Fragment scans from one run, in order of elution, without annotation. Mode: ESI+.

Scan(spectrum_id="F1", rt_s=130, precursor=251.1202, peaks=[(219.0699, 999), (165.0582, 894), (82.0247, 842), (205.0388, 776), (229.0795, 776), (144.1062, 763), (129.0333, 749), (186.1258, 749), (143.1021, 736), (235.0918, 736), (82.0734, 723), (191.0646, 710), (223.0172, 697), (237.0703, 684)])

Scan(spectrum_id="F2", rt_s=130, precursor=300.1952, peaks=[(283.1782, 999), (268.0716, 714), (89.0595, 531), (133.0872, 531), (284.1729, 468), (277.0835, 446), (167.0997, 321), (90.0739, 299), (279.1690, 290), (177.1125, 281), (217.0157, 272), (101.0604, 268), (170.9967, 268), (223.1009, 268)])

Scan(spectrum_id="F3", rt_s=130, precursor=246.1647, peaks=[(211.1394, 999), (138.0501, 814), (142.9997, 802), (211.0961, 740), (189.0999, 716), (198.0516, 716), (240.1292, 716), (86.0928, 703), (132.0303, 703), (143.9987, 690), (99.0398, 678), (105.0730, 654), (209.0394, 654), (236.1182, 654)])

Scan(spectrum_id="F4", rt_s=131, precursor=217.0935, peaks=[(144.0813, 999), (204.0481, 301), (175.0570, 293), (195.0938, 293), (116.9760, 280), (176.0432, 275), (214.0616, 275), (155.0010, 267), (181.0855, 267), (173.0640, 250), (191.0217, 245), (199.1454, 245), (215.1637, 245), (183.0962, 241)])

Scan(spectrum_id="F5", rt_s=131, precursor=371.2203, peaks=[(371.2248, 999), (133.0860, 617), (89.0590, 386), (369.1021, 291), (317.1373, 270), (157.1467, 260), (309.1883, 256), (119.0842, 252), (75.8856, 238), (185.0764, 238), (280.0575, 224), (309.0623, 224), (90.0607, 221), (287.1056, 221)])

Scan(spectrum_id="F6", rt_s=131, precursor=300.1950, peaks=[(283.1776, 999), (268.0680, 294), (89.0554, 281), (223.0944, 264), (177.1119, 257), (133.0841, 200), (268.0293, 190), (269.0861, 185), (277.0834, 180), (236.0692, 178), (259.0635, 178), (168.9312, 175), (284.1812, 170), (165.0963, 168)])

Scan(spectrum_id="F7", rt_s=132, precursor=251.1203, peaks=[(251.1238, 999), (213.0669, 156), (205.0444, 138), (191.1149, 136), (229.9930, 125), (238.0825, 123), (168.0348, 119), (217.0479, 119), (211.0613, 109), (139.0427, 103), (193.0725, 97), (183.0647, 93), (191.0755, 92), (121.1016, 88)])

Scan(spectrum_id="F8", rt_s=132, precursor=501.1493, peaks=[(386.1072, 999), (185.0834, 894), (297.1268, 867), (395.1028, 867), (193.1610, 841), (330.0937, 841), (317.0948, 828), (131.9273, 815), (440.1553, 789), (481.1350, 775), (424.2634, 736), (269.2134, 723), (285.1739, 723), (147.0405, 710)])

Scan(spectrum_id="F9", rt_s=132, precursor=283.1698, peaks=[(89.0601, 999), (133.0848, 835), (177.1146, 387), (134.0835, 204), (107.0674, 150), (274.0879, 117), (90.8747, 115), (201.0147, 114), (202.0686, 111), (151.0930, 109), (240.1507, 103), (267.1554, 103), (259.0510, 100), (196.1293, 98)])

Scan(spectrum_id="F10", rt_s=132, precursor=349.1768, peaks=[(185.0811, 999), (186.0838, 230), (347.0368, 177), (223.0974, 174), (129.1645, 162), (204.0795, 162), (220.1198, 157), (326.1642, 152), (335.0626, 150), (125.0611, 145), (97.8963, 143), (232.1016, 140), (180.0025, 136), (181.0641, 136)])

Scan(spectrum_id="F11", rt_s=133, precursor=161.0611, peaks=[(161.0635, 999), (139.0516, 241), (137.0394, 85), (159.0687, 76), (148.0582, 72), (127.0352, 71), (126.0428, 70), (138.0501, 70), (105.0322, 66), (119.0277, 66), (143.9557, 63), (143.9939, 63), (104.0331, 60), (140.0509, 60)])

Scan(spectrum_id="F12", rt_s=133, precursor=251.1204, peaks=[(197.0222, 999), (235.8216, 881), (209.0220, 823), (228.0624, 823), (196.1293, 787), (153.0497, 729), (193.0476, 693), (232.0910, 693), (86.0936, 681), (147.0526, 646), (148.0462, 646), (157.0968, 634), (249.0557, 623), (224.9204, 564)])

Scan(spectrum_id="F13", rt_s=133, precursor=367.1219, peaks=[(321.1246, 999), (365.1381, 428), (277.0960, 415), (322.1241, 407), (207.0557, 295), (312.8598, 227), (197.0809, 193), (215.0645, 193), (137.0580, 185), (171.0981, 185), (189.0450, 183), (290.0844, 183), (110.0681, 177), (234.0645, 175)])

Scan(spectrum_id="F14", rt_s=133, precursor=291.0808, peaks=[(291.0801, 999), (139.0397, 859), (165.0527, 494), (123.0437, 437), (207.0653, 390), (169.0477, 364), (251.0699, 354), (148.0510, 343), (151.0324, 343), (99.1111, 338), (161.0705, 333), (261.0665, 328), (245.1825, 323), (167.1073, 317)])

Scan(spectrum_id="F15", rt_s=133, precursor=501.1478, peaks=[(456.1269, 999), (259.0606, 927), (173.9974, 843), (304.0966, 794), (283.1386, 758), (241.0738, 746), (149.1161, 734), (270.1417, 734), (284.1625, 710), (411.6666, 710), (203.1281, 686), (226.1219, 674), (473.3742, 674), (169.0580, 662)])

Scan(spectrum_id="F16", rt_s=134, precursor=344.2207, peaks=[(327.1977, 999), (181.0499, 642), (153.0552, 444), (328.2111, 427), (255.1228, 330), (188.0941, 326), (259.1151, 312), (185.0817, 299), (299.1127, 295), (95.0501, 282), (199.1821, 282), (133.0844, 269), (309.1430, 264), (174.9807, 260)])

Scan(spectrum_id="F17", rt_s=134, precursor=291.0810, peaks=[(139.0403, 999), (206.1232, 311), (240.1015, 298), (256.1443, 298), (127.0381, 280), (162.0192, 280), (249.0558, 280), (181.0508, 275), (170.0611, 271), (232.1290, 271), (281.1145, 266), (191.9818, 249), (207.0646, 249), (227.0237, 249)])

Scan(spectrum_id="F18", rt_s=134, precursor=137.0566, peaks=[(137.0600, 999), (120.0439, 703), (125.0495, 217), (106.0648, 207), (112.0565, 207), (92.0510, 197), (122.0343, 174), (101.9547, 171), (118.9410, 164), (130.1503, 155), (98.9705, 115), (105.1118, 105), (114.0201, 79)])

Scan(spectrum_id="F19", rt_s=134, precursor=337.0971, peaks=[(337.1004, 999), (335.2303, 421), (256.1379, 394), (335.1866, 347), (294.0845, 342), (206.0489, 337), (270.1974, 326), (227.0987, 321), (213.1367, 315), (257.1071, 315), (297.0305, 315), (304.0343, 315), (237.0673, 294), (259.0703, 289)])

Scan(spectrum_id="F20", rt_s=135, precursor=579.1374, peaks=[(427.0935, 999), (287.0582, 682), (395.1149, 648), (291.0832, 554), (247.0591, 533), (163.0392, 493), (409.1029, 486), (449.9466, 452), (555.0743, 432), (325.1551, 425), (561.5310, 425), (235.0491, 412), (394.1107, 398), (235.0918, 385)])

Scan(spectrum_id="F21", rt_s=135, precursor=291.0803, peaks=[(139.0375, 999), (123.0428, 366), (140.0482, 252), (147.0403, 216), (120.0818, 190), (165.0541, 180), (251.0764, 136), (131.0510, 134), (110.0723, 130), (86.0937, 128), (185.0765, 128), (211.0788, 126), (95.0851, 124), (207.0650, 120)])

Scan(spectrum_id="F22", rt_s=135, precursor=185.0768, peaks=[(185.0808, 999), (117.9797, 504), (143.9629, 448), (153.0563, 420), (151.0325, 336), (110.0994, 285), (139.0751, 285), (171.0583, 285), (99.0418, 280), (138.0595, 280), (170.0559, 275), (183.0245, 275), (163.0366, 266), (112.0818, 252)])

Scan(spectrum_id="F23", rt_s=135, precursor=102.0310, peaks=[(88.0218, 999), (79.0175, 689), (97.0256, 220), (91.0263, 129), (85.0920, 111), (82.0222, 80), (100.0306, 73), (84.9603, 67), (93.0217, 53), (97.8727, 46), (91.0893, 29)])

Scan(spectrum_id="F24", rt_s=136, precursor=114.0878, peaks=[(114.0898, 999), (79.0917, 134), (96.0443, 115)])

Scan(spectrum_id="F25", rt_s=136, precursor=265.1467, peaks=[(265.1466, 999), (207.0930, 410), (177.0532, 397), (228.0835, 319), (169.9832, 297), (183.0245, 292), (86.0937, 269), (253.1209, 265), (235.0522, 260), (181.0455, 255), (165.1385, 251), (247.1279, 246), (109.0993, 242), (161.0933, 242)])

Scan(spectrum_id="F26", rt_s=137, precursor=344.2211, peaks=[(185.0814, 999), (327.2016, 678), (344.2254, 312), (133.0856, 294), (193.0504, 250), (328.1979, 227), (230.0716, 170), (87.0417, 161), (147.0508, 156), (105.0343, 145), (183.0540, 145), (140.0473, 140), (150.1240, 138), (183.0756, 138)])

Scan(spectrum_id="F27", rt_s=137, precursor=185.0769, peaks=[(185.0804, 999), (153.0549, 479), (125.0579, 332), (161.9724, 290), (167.0650, 262), (118.9684, 259), (127.9718, 234), (163.9626, 234), (130.0504, 230), (82.0752, 227), (143.9559, 227), (155.0828, 227), (125.9859, 224), (99.9644, 220)])

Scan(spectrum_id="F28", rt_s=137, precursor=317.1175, peaks=[(227.0941, 999), (159.1214, 797), (197.0865, 654), (291.0971, 452), (93.0697, 434), (194.0515, 428), (304.8295, 416), (307.1795, 410), (273.0477, 404), (193.0449, 392), (137.0581, 363), (142.1181, 363), (199.0669, 351), (249.0652, 345)])

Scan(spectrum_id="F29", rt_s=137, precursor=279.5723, peaks=[(268.0724, 999), (259.0737, 360), (155.0208, 260), (269.0731, 246), (202.0489, 233), (246.0701, 230), (197.0753, 216), (232.0592, 216), (160.9771, 200), (221.0066, 200), (240.1342, 200), (277.0726, 200), (217.0342, 196), (226.0681, 196)])

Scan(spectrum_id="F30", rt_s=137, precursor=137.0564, peaks=[(137.0596, 999), (120.0456, 360), (124.0477, 207), (94.0400, 197), (132.0623, 185), (129.0560, 178), (122.0364, 165), (117.9575, 150), (117.0127, 67)])

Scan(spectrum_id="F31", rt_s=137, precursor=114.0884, peaks=[(114.0910, 999), (104.0412, 190), (90.0192, 141), (112.0396, 133), (97.9692, 120), (96.0774, 117), (100.9904, 104)])

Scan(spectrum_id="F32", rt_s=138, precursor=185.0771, peaks=[(185.0791, 999), (153.0534, 701), (161.9678, 239), (125.0590, 208), (154.0593, 192), (163.1103, 178), (157.1418, 163), (165.0350, 159), (121.1039, 154), (168.1329, 154), (170.0558, 154), (158.1188, 151), (117.9841, 149), (167.1055, 149)])

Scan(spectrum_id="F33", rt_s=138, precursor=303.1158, peaks=[(137.0594, 999), (138.0605, 144), (273.1145, 137), (171.1112, 87), (258.0622, 72), (249.1155, 71), (193.0587, 67), (143.1235, 63), (257.0688, 63), (303.1166, 63), (147.0478, 61), (198.0461, 61), (270.0607, 61), (132.0989, 60)])

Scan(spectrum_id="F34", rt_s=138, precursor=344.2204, peaks=[(185.0807, 999), (327.2002, 699), (153.0531, 432), (133.0843, 189), (328.2067, 173), (214.1170, 155), (181.0481, 148), (299.1161, 141), (163.0392, 117), (147.0406, 115), (177.1223, 113), (297.1676, 113), (239.1648, 106), (327.2578, 106)])

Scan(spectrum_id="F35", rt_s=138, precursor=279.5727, peaks=[(268.0687, 999), (259.0676, 364), (277.0777, 290), (260.0614, 280), (261.1162, 228), (273.1101, 206), (139.0364, 158), (193.1306, 147), (275.0807, 141), (129.0989, 137), (222.0820, 137), (215.1258, 134), (160.0668, 132), (204.1364, 132)])

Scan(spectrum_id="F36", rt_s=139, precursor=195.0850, peaks=[(195.0876, 999), (138.0673, 250), (115.9987, 97), (179.0319, 89), (151.0444, 85), (136.0732, 82), (114.9699, 73), (135.0431, 73), (155.0630, 73), (179.0772, 73), (145.0275, 70), (153.0596, 70), (131.0601, 68), (176.0829, 65)])

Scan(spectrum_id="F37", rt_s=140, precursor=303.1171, peaks=[(137.0585, 999), (143.1145, 229), (278.0759, 219), (213.0889, 119), (123.0808, 111), (205.0586, 108), (216.0491, 103), (270.0616, 103), (221.0627, 102), (159.0862, 100), (183.0270, 100), (187.1562, 100), (252.9940, 100), (111.0436, 95)])

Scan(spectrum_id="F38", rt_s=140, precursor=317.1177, peaks=[(194.0570, 999), (251.0882, 638), (182.0556, 519), (177.0533, 514), (227.0901, 514), (195.0659, 491), (295.0954, 474), (288.2567, 418), (209.0810, 378), (272.1417, 378), (152.0480, 372), (255.1163, 372), (156.1105, 361), (183.0297, 361)])

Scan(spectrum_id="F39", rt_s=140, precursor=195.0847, peaks=[(138.0696, 999), (151.0446, 888), (161.0881, 866), (145.0346, 722), (179.0345, 633), (135.0800, 621), (193.0476, 600), (133.0888, 577), (162.0773, 566), (186.0687, 566), (125.0560, 555), (162.0596, 533), (151.0727, 488), (182.9113, 488)])

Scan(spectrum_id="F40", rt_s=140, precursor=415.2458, peaks=[(133.0860, 999), (89.0594, 951), (327.2083, 711), (177.1130, 567), (184.0753, 456), (371.2224, 418), (234.0599, 380), (235.1008, 346), (104.1167, 332), (258.1036, 327), (278.1058, 307), (275.0046, 303), (413.1785, 298), (195.0854, 293)])

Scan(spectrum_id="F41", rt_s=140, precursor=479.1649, peaks=[(227.0903, 999), (185.0771, 644), (281.1001, 613), (197.0767, 493), (209.0816, 468), (263.0905, 468), (195.0608, 324), (251.1205, 302), (194.0565, 280), (210.0802, 258), (145.0490, 248), (87.0417, 245), (461.2588, 232), (275.0904, 220)])

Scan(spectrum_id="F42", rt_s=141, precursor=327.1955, peaks=[(133.0858, 999), (89.0593, 734), (177.1114, 619), (280.1605, 164), (115.0808, 138), (296.1149, 118), (133.1140, 113), (268.0542, 113), (222.1439, 111), (127.0805, 110), (99.0199, 105), (325.1007, 105), (134.0894, 103), (151.1081, 103)])

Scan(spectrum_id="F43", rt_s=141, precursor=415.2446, peaks=[(177.1106, 999), (133.0845, 878), (327.1926, 855), (89.0592, 620), (268.0519, 590), (89.0886, 530), (184.0812, 522), (242.0076, 507), (367.1618, 507), (366.7436, 492), (209.1196, 462), (213.1132, 447), (269.0630, 439), (131.0722, 431)])

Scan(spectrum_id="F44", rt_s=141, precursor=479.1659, peaks=[(227.0884, 999), (185.0798, 976), (281.1006, 773), (209.0818, 701), (167.0677, 651), (197.0801, 459), (178.0564, 316), (210.0802, 305), (263.0907, 291), (311.1088, 272), (282.1036, 270), (179.0344, 254), (115.0395, 251), (133.0500, 249)])

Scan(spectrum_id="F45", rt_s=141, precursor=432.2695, peaks=[(415.2510, 999), (133.0840, 688), (134.0860, 447), (183.1050, 412), (416.2683, 397), (363.1090, 392), (219.1669, 372), (268.0649, 367), (267.1273, 351), (330.1440, 341), (221.1276, 336), (281.1241, 316), (309.0631, 316), (284.1203, 311)])

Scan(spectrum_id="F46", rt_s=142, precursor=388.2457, peaks=[(371.2281, 999), (133.0869, 528), (325.1007, 305), (300.6805, 288), (351.1976, 284), (244.0367, 279), (232.0559, 275), (178.1167, 270), (372.1566, 266), (274.1008, 257), (371.0439, 257), (128.0764, 253), (299.0882, 253), (372.8903, 249)])

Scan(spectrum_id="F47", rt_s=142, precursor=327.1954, peaks=[(133.0849, 999), (89.0588, 833), (177.1127, 807), (283.1770, 166), (107.0539, 163), (90.0618, 144), (185.0818, 110), (165.0759, 107), (243.1300, 105), (201.0063, 102), (177.0508, 101), (207.0957, 101), (203.0685, 99), (268.0700, 99)])

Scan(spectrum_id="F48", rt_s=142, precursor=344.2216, peaks=[(327.2016, 999), (133.0847, 265), (185.0804, 208), (328.2060, 191), (177.1112, 174), (153.0561, 73), (311.1274, 72), (141.1021, 69), (89.0586, 68), (239.1504, 56), (202.0545, 46), (307.1131, 41), (170.9992, 39), (205.0786, 39)])

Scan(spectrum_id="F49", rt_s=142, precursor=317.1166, peaks=[(281.1024, 999), (197.0799, 833), (209.0809, 809), (182.0562, 607), (194.0573, 489), (227.0890, 420), (165.0529, 395), (178.0666, 377), (185.0774, 311), (251.0944, 305), (263.0917, 293), (210.0871, 278), (282.1011, 272), (175.0702, 205)])

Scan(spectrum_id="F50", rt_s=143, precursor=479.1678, peaks=[(227.0909, 999), (209.0801, 869), (185.0805, 518), (281.1011, 470), (133.0472, 443), (251.0905, 421), (194.0562, 391), (210.0904, 367), (223.0914, 325), (251.1280, 301), (311.1166, 287), (153.0526, 243), (115.0382, 235), (192.0776, 225)])

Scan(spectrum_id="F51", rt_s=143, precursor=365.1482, peaks=[(167.0717, 999), (363.1615, 544), (222.1026, 455), (268.0685, 372), (181.0480, 355), (197.0390, 350), (168.0745, 339), (348.1982, 339), (207.0900, 328), (302.2462, 328), (223.0914, 322), (345.1300, 322), (362.7113, 322), (153.0557, 311)])

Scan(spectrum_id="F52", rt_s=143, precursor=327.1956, peaks=[(133.0862, 999), (89.0587, 892), (177.1125, 761), (229.2030, 235), (90.0635, 231), (312.0472, 231), (325.0995, 228), (81.0686, 225), (176.0829, 215), (107.0684, 211), (239.1502, 208), (252.1718, 208), (223.0595, 205), (91.0532, 201)])

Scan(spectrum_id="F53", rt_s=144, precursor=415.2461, peaks=[(133.0850, 999), (89.0577, 614), (221.1358, 500), (227.1277, 463), (309.1947, 463), (177.1118, 406), (239.1494, 380), (287.0518, 375), (274.0814, 364), (337.1388, 349), (209.0768, 343), (267.1667, 343), (136.0743, 333), (408.2215, 328)])

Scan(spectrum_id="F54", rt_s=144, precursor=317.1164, peaks=[(209.0785, 999), (227.0881, 583), (281.0960, 453), (299.1144, 437), (194.0547, 427), (197.0877, 421), (301.1504, 370), (298.0672, 364), (109.0660, 338), (175.0834, 338), (251.0852, 338), (274.0796, 338), (315.1403, 338), (177.0549, 333)])

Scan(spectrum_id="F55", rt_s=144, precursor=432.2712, peaks=[(415.2545, 999), (133.0850, 525), (181.0508, 345), (245.1171, 299), (253.0195, 299), (127.0358, 290), (129.1035, 290), (163.0747, 290), (177.1140, 290), (389.1166, 290), (169.1331, 276), (415.0901, 276), (192.9067, 267), (289.0921, 267)])

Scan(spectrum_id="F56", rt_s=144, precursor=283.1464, peaks=[(283.1492, 999), (265.1437, 508), (209.1142, 423), (259.0643, 316), (162.1864, 286), (99.0438, 278), (225.0429, 278), (182.0537, 256), (179.1384, 248), (132.9948, 239), (264.0658, 235), (133.0889, 231), (182.0860, 231), (236.0968, 226)])

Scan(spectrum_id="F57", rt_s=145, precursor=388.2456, peaks=[(371.2303, 999), (207.1376, 996), (177.1109, 382), (189.1264, 374), (208.1398, 325), (133.0856, 300), (123.0765, 268), (95.0831, 248), (177.0556, 248), (89.0625, 240), (372.2289, 240), (335.0955, 221), (371.1289, 213), (175.9879, 197)])

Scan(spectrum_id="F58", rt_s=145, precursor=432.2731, peaks=[(415.2517, 999), (416.2600, 319), (133.0817, 310), (254.0907, 207), (332.0385, 207), (232.1738, 201), (219.0523, 186), (243.1456, 186), (256.9731, 183), (246.1871, 180), (284.1312, 177), (265.1698, 174), (259.0831, 171), (94.0631, 168)])

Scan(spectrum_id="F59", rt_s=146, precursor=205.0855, peaks=[(183.0776, 999), (187.0897, 674), (123.1162, 583), (194.0889, 550), (116.9460, 508), (192.0287, 500), (143.1045, 491), (161.0643, 491), (151.0716, 475), (186.0525, 475), (154.0337, 458), (141.0879, 450), (187.1781, 441), (123.0831, 433)])

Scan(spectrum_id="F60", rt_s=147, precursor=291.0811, peaks=[(139.0384, 999), (189.0207, 238), (195.0801, 234), (161.0567, 231), (205.1245, 220), (274.0849, 210), (163.0447, 207), (221.0719, 203), (207.0686, 200), (147.0453, 196), (189.0590, 193), (272.1313, 186), (152.1181, 183), (141.0077, 179)])

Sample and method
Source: Homo sapiens
Instrument: maXis
Study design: Molecular traces left on hands and phones were sampled from volunteers, repeated 4 months after a first collection. The study asks how stable personal skin and lifestyle chemistry is on hands and phones over time.
Material: hand skin swab
Time: 4 months after first collection (Time2)
Extract: ethanol-water (1:1)
Method: maXis Impact, ESI positive
Dataset: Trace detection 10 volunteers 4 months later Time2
